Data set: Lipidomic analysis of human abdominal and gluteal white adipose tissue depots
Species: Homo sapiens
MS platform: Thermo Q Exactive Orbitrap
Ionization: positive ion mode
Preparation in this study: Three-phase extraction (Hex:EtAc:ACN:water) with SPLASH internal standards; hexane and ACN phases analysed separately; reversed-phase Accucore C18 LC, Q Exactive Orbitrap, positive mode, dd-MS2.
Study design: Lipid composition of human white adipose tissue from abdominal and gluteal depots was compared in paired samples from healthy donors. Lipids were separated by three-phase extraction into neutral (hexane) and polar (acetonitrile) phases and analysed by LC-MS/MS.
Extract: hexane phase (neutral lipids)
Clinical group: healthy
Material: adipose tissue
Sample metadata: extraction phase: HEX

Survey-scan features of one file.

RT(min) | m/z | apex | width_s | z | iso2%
7.89 | 644.4943 | 5.9e4 | 37 | - | -
7.89 | 259.9162 | 5.4e4 | 16 | - | -
7.93 | 554.4189 | 7.0e4 | 93 | - | -
7.93 | 497.4247 | 5.8e4 | 19 | - | -
7.93 | 271.1903 | 5.5e4 | 27 | - | -
7.97 | 328.2571 | 9.5e4 | 56 | - | -
7.97 | 911.6603 | 8.3e4 | 11 | - | -
7.97 | 579.9295 | 6.1e4 | 40 | - | -
7.97 | 682.4991 | 5.6e4 | 19 | - | -
7.97 | 494.8308 | 5.1e4 | 19 | - | -
8.02 | 850.2525 | 9.9e5 | 13 | 1 | 65
8.02 | 355.2848 | 8.0e5 | 32 | 1 | -
8.02 | 530.4425 | 3.5e5 | 24 | 1 | -
8.02 | 577.5203 | 9.6e4 | 326 | - | -
8.02 | 558.4742 | 9.2e4 | 21 | - | -
8.02 | 337.2356 | 6.6e4 | 181 | - | -
8.02 | 518.3706 | 6.1e4 | 40 | - | -
8.02 | 371.3276 | 5.8e4 | 11 | - | -
8.02 | 603.5352 | 5.7e4 | 24 | - | -
8.02 | 315.2729 | 5.6e4 | 29 | - | -
8.02 | 740.6396 | 5.4e4 | 43 | - | -
8.06 | 694.4608 | 5.1e5 | 11 | - | -
8.06 | 546.4894 | 1.5e5 | 32 | - | -
8.06 | 372.1366 | 1.2e5 | 409 | - | -
8.06 | 686.1828 | 8.5e4 | 11 | - | -
8.06 | 476.3088 | 7.3e4 | 261 | - | -
8.06 | 824.7692 | 6.6e4 | 106 | - | -
8.06 | 274.2745 | 5.4e4 | 29 | - | -
8.11 | 269.1753 | 7.5e4 | 58 | - | -
8.11 | 905.8367 | 6.2e4 | 53 | - | -
8.11 | 879.8191 | 6.1e4 | 45 | - | -
8.15 | 429.3737 | 1.7e6 | 21 | 1 | 6
8.15 | 626.2168 | 1.6e6 | 19 | 1 | 37
8.15 | 467.3177 | 3.5e5 | 13 | - | -
8.15 | 371.1018 | 9.4e4 | 37 | - | -
8.15 | 486.3799 | 7.4e4 | 171 | - | -
8.15 | 373.9005 | 7.1e4 | 136 | - | -
8.15 | 472.3643 | 6.9e4 | 27 | - | -
8.15 | 481.2851 | 6.3e4 | 35 | - | -
8.15 | 611.5464 | 5.5e4 | 107 | - | -
